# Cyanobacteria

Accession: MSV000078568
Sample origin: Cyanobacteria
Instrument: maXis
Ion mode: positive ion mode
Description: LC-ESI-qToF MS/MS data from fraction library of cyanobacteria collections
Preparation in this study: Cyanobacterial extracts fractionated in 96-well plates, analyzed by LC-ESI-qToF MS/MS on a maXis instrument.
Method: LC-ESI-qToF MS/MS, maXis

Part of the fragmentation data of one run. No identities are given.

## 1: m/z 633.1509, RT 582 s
158.9653 17
362.9247 16
393.3137 13
422.2469 22
430.9128 17
463.3641 12
469.2029 13
473.2311 22
475.2082 15
503.2433 16
549.2836 13
559.2692 100
560.2763 31
566.1265 12
587.2630 20
619.2918 23
631.4382 20
633.1470 35

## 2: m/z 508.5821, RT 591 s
226.9490 4
257.2726 3
270.3163 4
271.3339 3
287.7848 3
301.1483 3
307.8932 3
365.4498 3
371.2292 3
414.7786 3
441.3279 9
442.3376 4
443.3426 3
454.3097 3
476.2981 3
506.3435 7
506.5725 7
508.5797 100

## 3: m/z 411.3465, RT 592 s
109.0638 5
168.1917 3
177.1284 3
186.2154 5
196.1231 3
205.1593 3
243.1754 3
271.1408 3
280.0651 3
281.2755 3
323.2288 4
324.7415 4
341.2384 4
369.3518 4
377.8241 3
391.3366 22
392.3332 11
411.3457 100

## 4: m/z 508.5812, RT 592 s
226.9591 5
256.3001 5
289.1643 4
333.2213 4
336.2801 4
388.7259 4
397.2165 4
407.8461 4
415.7827 4
441.3315 4
443.3113 4
447.2700 4
451.3623 6
465.3326 6
479.1874 4
485.7142 5
506.5573 6
508.5801 100

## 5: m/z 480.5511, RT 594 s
149.0953 6
168.0626 5
172.9458 6
176.0798 5
232.1308 6
243.2844 7
256.3067 5
261.1598 6
263.3289 7
331.2621 5
397.2243 5
409.9549 6
412.3239 5
444.8024 6
477.3304 5
478.6906 5
479.0042 5
480.5471 100

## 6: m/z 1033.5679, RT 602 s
643.2878 100
644.2897 60
645.2911 14

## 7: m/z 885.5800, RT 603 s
138.1773 6
301.1414 8
361.1903 4
375.0747 5
406.0399 5
413.2675 42
414.2663 9
492.1446 5
494.5632 71
495.0038 5
495.2989 100
495.5686 41
496.3015 31
496.5767 8
497.3092 8
498.4033 5
574.6868 5
885.5679 18

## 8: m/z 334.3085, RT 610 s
154.9578 5
174.1519 4
182.8951 5
200.8602 5
235.1291 5
264.1209 5
265.9678 5
272.2661 5
293.1820 4
313.2071 4
332.1822 5
334.3096 100

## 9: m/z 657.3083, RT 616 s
158.9751 8
226.9507 6
252.8771 7
264.1665 7
320.8663 6
394.9948 9
407.7940 6
420.3043 6
456.8383 11
473.3589 6
480.2386 7
524.8300 8
539.2520 10
574.2766 7
585.2816 14
617.5551 7
655.4113 6
657.3030 100

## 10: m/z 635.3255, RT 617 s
226.9514 4
362.9221 2
430.9129 2
447.2202 1
460.2287 2
461.2346 2
462.2324 1
505.2665 1
533.2520 2
534.2571 1
535.2640 1
561.2874 16
562.2889 5
563.3015 5
564.3057 2
607.2969 1
633.4189 1
635.3239 100

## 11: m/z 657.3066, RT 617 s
184.9223 6
252.8763 7
252.8966 7
268.9659 6
298.0999 6
320.8699 11
352.7930 6
388.8478 6
434.8935 6
447.2493 6
484.3904 7
514.7216 6
520.1227 6
539.2576 11
540.2635 8
585.2850 6
621.8801 6
657.3024 100

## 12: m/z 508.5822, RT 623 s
49.0135 2
184.8954 2
223.1469 2
226.9486 2
230.1795 2
256.3019 2
271.3313 2
306.8942 4
352.7933 2
356.6581 2
388.2597 2
429.8119 2
433.5294 2
462.9121 2
468.8232 2
506.2992 2
506.5685 3
508.5819 100

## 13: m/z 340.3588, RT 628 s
106.0808 7
139.1122 7
156.9961 6
163.9928 6
167.1505 6
200.1979 5
201.8487 4
206.0983 4
263.1288 4
268.9168 6
272.9299 5
273.1338 5
277.2708 5
297.1211 5
299.3002 6
338.3300 11
338.3411 7
340.3561 100

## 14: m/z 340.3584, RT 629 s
147.1187 7
149.1327 8
184.8867 7
235.1332 6
240.2329 6
262.1866 8
308.9557 6
330.1904 8
338.0998 5
338.3387 6
340.3565 100

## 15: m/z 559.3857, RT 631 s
131.0854 41
158.9621 32
162.9364 32
222.9738 39
226.9463 48
366.9006 36
425.2056 34
433.1938 37
435.2550 71
435.2952 37
448.2311 45
460.2209 35
525.8428 43
535.3043 100
536.8627 34
557.4611 46
557.5147 34
559.3849 52

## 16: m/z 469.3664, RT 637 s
138.9810 7
164.0720 6
251.7200 5
254.0051 7
267.1022 7
320.8693 5
330.8245 6
334.9169 6
400.8175 6
417.2211 5
466.5340 100
466.8170 7
467.2881 6
467.3618 11
467.3990 7
467.5378 72
467.8301 7
469.3662 57

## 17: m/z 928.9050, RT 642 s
226.9525 8
227.9502 7
252.8802 6
275.1640 6
281.1122 7
288.9142 7
322.8652 6
456.8405 8
484.3515 7
489.9833 6
494.5660 100
495.5674 31
496.5700 12
507.3115 6
651.3462 7
660.8438 7
880.8934 8
926.6064 7

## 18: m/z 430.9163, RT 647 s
56.8900 8
90.9765 7
158.9639 19
184.8941 11
185.1365 8
226.7411 11
226.7651 8
226.9518 100
227.9530 9
320.8646 10
360.2872 8
363.1641 8
388.7778 8
427.3107 8
428.2621 8
428.3030 8
428.4120 7
429.3031 14

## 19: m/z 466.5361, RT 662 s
114.8866 4
118.0505 5
170.9883 5
226.9532 12
227.9620 6
269.2040 5
274.0390 3
301.3489 3
329.2512 4
332.8217 4
352.7974 4
397.2958 4
399.2142 5
429.0069 4
463.2325 6
463.3704 6
464.5221 8
466.5338 100

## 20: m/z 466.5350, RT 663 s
148.8528 4
155.9832 5
158.9667 4
184.8902 4
226.9514 10
275.1512 4
276.7912 4
353.7967 4
409.4042 4
450.9027 4
463.3109 8
463.4351 4
463.7780 5
464.3139 4
464.3789 7
464.5280 9
464.7600 4
466.5350 100

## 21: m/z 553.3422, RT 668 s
157.0963 5
385.1607 5
441.2219 9
497.2789 100
498.2810 30
499.2849 5
550.6271 11
551.6294 6

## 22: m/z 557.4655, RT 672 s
221.0820 12
226.9506 10
335.2649 37
336.2646 10
337.2756 9
352.8899 15
488.4376 10
498.2809 22
511.7543 9
524.9495 10
525.3508 13
540.9573 10
554.3472 14
554.4432 19
554.8739 13
555.3351 12
555.4300 28
557.4626 100

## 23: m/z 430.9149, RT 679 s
80.0618 6
90.9784 7
102.8627 7
125.0209 7
146.1204 7
158.9603 18
165.0933 8
175.0753 10
184.8899 12
191.1476 6
226.9508 100
227.9559 8
236.1390 8
247.1715 8
252.8770 9
312.2959 8
362.9301 10
429.2191 9

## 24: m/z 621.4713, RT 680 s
146.1236 7
218.9212 11
222.1132 7
223.1360 7
312.2956 7
340.3548 14
407.2436 7
407.2717 13
477.9727 7
478.3572 9
495.3726 7
561.2817 8
569.2457 7
618.4209 7
619.4367 14
619.4739 7
619.5728 10
621.4680 100

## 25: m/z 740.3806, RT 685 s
226.9532 15
459.2196 9
474.2326 7
481.5116 7
513.2358 10
515.2450 7
559.2711 76
560.2772 25
561.2811 13
587.2670 23
588.2773 7
590.2834 7
619.2920 100
620.2971 57
621.2932 14
622.2977 7
670.6129 8
737.5060 7

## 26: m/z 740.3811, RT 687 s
226.9510 10
236.1508 17
263.1364 8
328.9378 8
362.9314 11
404.9061 9
474.3760 11
559.2726 89
560.2710 35
561.2726 13
587.2637 24
588.2711 13
619.2921 100
620.2974 54
621.2885 26
738.5192 10
738.6249 9
740.3799 11

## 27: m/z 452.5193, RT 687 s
134.0835 6
153.1745 6
187.0356 6
216.9178 6
219.2162 7
226.9509 6
317.0555 6
387.2648 6
410.2462 5
410.3631 6
413.2462 6
428.0191 6
440.8624 7
449.3472 7
450.2477 9
450.3575 8
450.9575 6
452.5190 100

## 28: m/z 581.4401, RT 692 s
92.1307 6
157.9906 5
158.9650 6
226.9511 14
242.9240 6
254.2815 5
265.1447 10
310.3087 7
355.2573 9
379.8741 6
379.9220 6
480.5167 7
492.5585 7
511.2560 9
536.5671 5
537.5985 7
578.4584 7
581.4384 100

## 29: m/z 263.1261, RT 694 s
82.0401 8
142.1575 7
219.8623 7
242.8757 6
252.8618 8
258.3092 9
261.1294 47
263.1240 100

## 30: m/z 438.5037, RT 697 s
184.8873 4
214.2584 4
215.0632 3
224.9882 4
226.9478 6
238.9836 3
255.2884 4
307.8940 3
330.2530 3
349.1839 3
365.3063 3
368.6845 3
371.1654 8
385.3045 3
398.1897 3
436.0985 3
436.3619 4
438.5026 100

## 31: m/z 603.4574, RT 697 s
219.1689 10
226.9528 12
227.9534 9
305.1551 10
336.9216 12
362.9296 27
363.9343 12
430.9095 11
431.3029 10
475.3002 11
484.3432 10
488.8228 9
507.3030 10
521.5768 10
569.3368 11
599.8487 9
601.4438 100
603.4567 54

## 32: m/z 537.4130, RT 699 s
132.9884 10
158.9618 8
184.2083 8
254.1633 9
258.2666 9
268.2936 9
284.2885 14
362.9128 8
451.3833 11
469.3137 8
471.8107 8
478.5426 10
479.2351 8
496.0015 9
496.2675 9
534.5609 13
535.3851 10
537.4096 100

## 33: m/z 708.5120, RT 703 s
226.9467 13
362.9348 10
439.2010 34
459.0786 7
495.2654 100
496.2695 25
551.3292 62
552.3321 9
553.3388 9
607.3891 13
608.3922 7
619.2899 17
620.3033 12
663.4557 79
664.4559 29
665.4615 14
705.4850 7
708.5115 68

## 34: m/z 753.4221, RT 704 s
218.9213 8
226.9536 19
227.0286 8
243.9465 8
430.9173 8
449.8038 8
669.8229 10
685.4335 100
685.5269 14
686.4376 41
687.4448 19
688.4463 9
689.4304 8
709.3773 17
711.3784 13
737.6554 10
751.4478 7
753.4136 9

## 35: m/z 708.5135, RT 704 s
226.9515 4
439.1992 10
440.2100 4
495.2655 40
496.2696 16
497.2700 5
551.3276 27
552.3330 10
607.3912 16
608.3937 4
663.4532 97
664.4599 51
665.4602 11
708.5147 100

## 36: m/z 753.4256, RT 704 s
94.0684 9
158.9637 10
226.9509 14
259.1249 6
350.8742 7
431.9393 7
486.5354 8
504.8758 7
685.4322 100
686.4371 38
687.4327 17
699.1060 7
711.3675 7
713.3645 7
726.4734 8
750.5074 9
751.5253 6
753.4160 13

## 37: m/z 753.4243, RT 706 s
94.0658 5
158.9641 6
226.9504 11
685.4384 100
686.4408 43
687.4396 13
710.3737 5
753.4201 13

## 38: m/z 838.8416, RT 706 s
142.0719 9
152.1098 8
158.9628 12
173.0781 13
174.1313 9
175.1219 23
179.1173 11
226.9522 100
257.8484 8
294.9404 14
362.9278 10
498.8950 19
566.8934 25
634.8828 9
685.4426 11
702.8588 32
703.8776 8
770.8668 9

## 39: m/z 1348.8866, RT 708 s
226.9571 9
362.9255 7
420.8724 7
493.1173 6
566.8892 8
685.4356 100
685.5558 6
686.4416 54
686.7326 6
687.4394 15
688.4671 7
689.5363 6
763.1669 6
925.2177 7
1022.2615 7
1317.5294 8
1330.8341 6
1348.8910 15

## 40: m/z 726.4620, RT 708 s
685.4382 100
686.4415 42
687.4436 11

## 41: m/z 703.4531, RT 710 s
158.9647 9
226.9487 70
362.9279 23
430.9158 44
431.9089 9
439.2029 11
473.2317 9
495.2641 34
551.3293 32
559.2706 51
560.2623 9
587.2653 13
607.3949 9
619.2844 44
620.2919 16
663.4540 32
701.4081 14
703.4522 100

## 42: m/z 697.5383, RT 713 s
179.0696 41
218.1295 49
226.9503 18
258.1583 33
259.1313 100
260.1322 20
261.1480 16
262.1522 16
304.2757 18
362.9274 24
369.2349 22
371.2571 21
430.9154 31
498.9000 19
499.4112 16
651.5338 53
652.5388 26
697.5467 49

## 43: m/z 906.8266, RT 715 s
133.1494 13
158.9641 23
226.8458 12
226.9503 100
362.9265 21
366.8904 18
430.9176 28
431.9023 12
432.9062 16
537.2565 14
634.8729 23
702.8790 12
770.8422 14
771.6124 13
838.8370 15
903.5552 13
904.5419 18
904.7224 18

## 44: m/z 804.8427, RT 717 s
90.9743 8
100.1117 7
134.1175 8
145.9092 7
146.0920 7
146.1177 100
158.9679 8
226.9491 42
241.0818 7
294.9370 10
362.9229 9
430.9112 15
431.2433 9
498.8937 26
519.3590 8
521.3157 8
678.5597 8
801.5474 10

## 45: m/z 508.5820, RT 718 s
158.9628 4
207.2141 4
226.9507 6
250.7574 4
256.2673 4
270.3220 5
345.3481 4
376.9420 4
451.0028 4
464.5098 4
466.5195 4
469.3395 8
494.5486 4
505.2776 4
506.4102 4
506.4686 4
506.5698 10
508.5817 100

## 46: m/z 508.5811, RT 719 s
135.0021 7
200.1529 6
245.9587 7
256.2988 5
269.2565 4
270.3201 8
363.7858 5
370.9729 4
371.1722 4
375.2094 5
450.5130 4
465.5329 5
469.3357 5
492.5373 8
505.4183 5
505.5189 5
506.5195 10
508.5795 100

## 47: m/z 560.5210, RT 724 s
159.0044 7
227.0053 9
263.1927 7
330.9302 6
336.9101 9
365.0907 6
389.3316 9
447.0305 8
449.2260 6
490.2709 8
513.9181 8
517.2582 7
536.4150 8
543.7007 7
557.5743 10
557.6793 10
558.5875 14
558.6990 100

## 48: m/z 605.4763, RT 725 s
158.9657 9
161.0923 8
200.9475 12
207.0965 8
213.0621 6
225.8781 7
226.9428 7
227.9648 11
247.1362 7
282.3213 13
347.2665 7
430.9152 11
466.5304 7
533.4790 7
565.2726 7
603.4046 21
603.8900 7
605.4749 100

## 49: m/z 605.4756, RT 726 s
109.1032 2
146.1147 2
226.9537 7
282.1276 2
352.3558 2
362.9292 3
390.3250 2
404.9102 3
431.9103 3
470.1166 3
566.9026 3
567.0069 3
598.5375 2
601.5408 2
602.4725 2
603.4125 8
603.4877 4
605.4722 100

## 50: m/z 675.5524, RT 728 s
222.1567 22
223.1699 14
226.9520 29
233.1115 12
235.1336 16
263.1611 100
264.1628 33
304.2713 15
347.2548 38
348.2576 20
349.2733 12
350.2767 17
430.9161 15
503.4346 34
629.5407 22
673.4599 13
673.5290 17
675.5446 48

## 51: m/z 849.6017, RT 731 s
158.9695 7
226.9526 10
408.2241 6
425.2269 10
426.2366 10
476.2874 7
545.3233 8
546.3350 7
561.3531 7
613.3820 14
629.4119 6
655.4320 6
681.4451 6
817.5787 9
831.5837 15
832.5858 7
833.6020 6
849.6000 100

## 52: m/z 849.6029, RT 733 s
218.0489 4
272.1032 8
340.1679 5
425.2269 8
493.2895 4
519.3049 5
532.3264 4
545.3242 13
546.3287 8
561.3563 5
613.4012 9
681.4604 4
749.5077 5
750.5146 5
831.5914 9
832.5960 5
833.5960 5
849.5998 100

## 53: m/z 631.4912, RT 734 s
131.0108 9
137.0219 9
158.9620 38
226.9512 100
301.1779 18
319.2200 23
320.2360 9
347.2529 12
362.9277 79
430.9168 75
431.9154 21
498.8978 17
561.5142 9
562.4474 9
563.4700 13
565.0192 10
629.4837 23
631.4926 60

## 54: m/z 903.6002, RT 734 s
149.0618 10
226.9513 100
294.9334 12
362.9265 37
498.9054 14
566.8937 38
598.4023 11
624.2928 12
625.3076 39
626.3036 23
634.8784 27
702.8719 18
770.8531 23
786.5460 9
836.7505 10
838.8226 11
899.7905 14
903.5978 44

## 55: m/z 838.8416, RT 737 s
133.0692 8
158.9628 18
226.9520 100
294.9391 12
360.2648 7
362.9301 17
403.0863 7
430.9112 29
431.9258 12
437.1763 10
505.3242 7
566.8905 34
567.8944 13
568.8898 8
634.8655 25
637.8909 7
702.8657 33
836.5697 7

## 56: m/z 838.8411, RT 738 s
158.9657 11
162.0112 9
226.9523 100
227.9564 8
228.9615 9
290.3341 9
292.9683 8
305.2077 9
306.1751 8
362.9289 22
430.9079 38
498.8960 20
499.9162 9
566.8902 39
634.8826 15
702.8682 42
728.7540 8
770.4089 12

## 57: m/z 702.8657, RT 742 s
99.0234 9
158.9659 51
179.0689 9
201.9647 9
207.1064 10
220.1493 11
226.9515 100
259.1311 10
294.9452 18
301.1829 10
362.9262 37
430.9132 64
431.9211 13
498.8989 34
520.5175 10
566.8835 17
635.8735 10
653.5444 13

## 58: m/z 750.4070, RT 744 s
158.9678 11
241.0396 8
252.8773 12
266.2542 10
285.2960 9
494.5747 14
498.8987 12
523.3285 10
600.7023 12
605.4923 8
653.3108 13
709.3789 100
710.3845 60
711.3722 69
712.3792 31
746.8518 46
747.5076 10
747.8463 29

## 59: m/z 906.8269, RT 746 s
158.9619 16
226.9530 100
262.7707 12
362.9303 22
385.2649 13
551.2773 13
566.8791 13
584.8990 16
586.5134 12
625.3021 41
626.2935 21
634.8712 22
702.8759 21
770.8495 31
838.8452 12
903.6029 45
904.6091 18
904.8216 15

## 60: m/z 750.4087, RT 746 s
158.9624 5
226.9507 5
430.9345 6
447.9086 6
693.3393 5
694.3582 4
695.3422 5
709.3781 100
710.3818 41
711.3779 59
712.3744 15
746.6598 5
746.8438 5
747.8424 10
748.8473 9

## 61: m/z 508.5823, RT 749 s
145.0525 2
158.9595 2
173.1318 2
226.9457 3
245.0356 2
253.1586 2
284.2912 2
326.3340 2
357.7523 2
404.7012 2
439.1484 2
460.3928 2
468.8701 2
469.3424 2
505.4229 3
505.5209 2
506.5583 5
508.5798 100
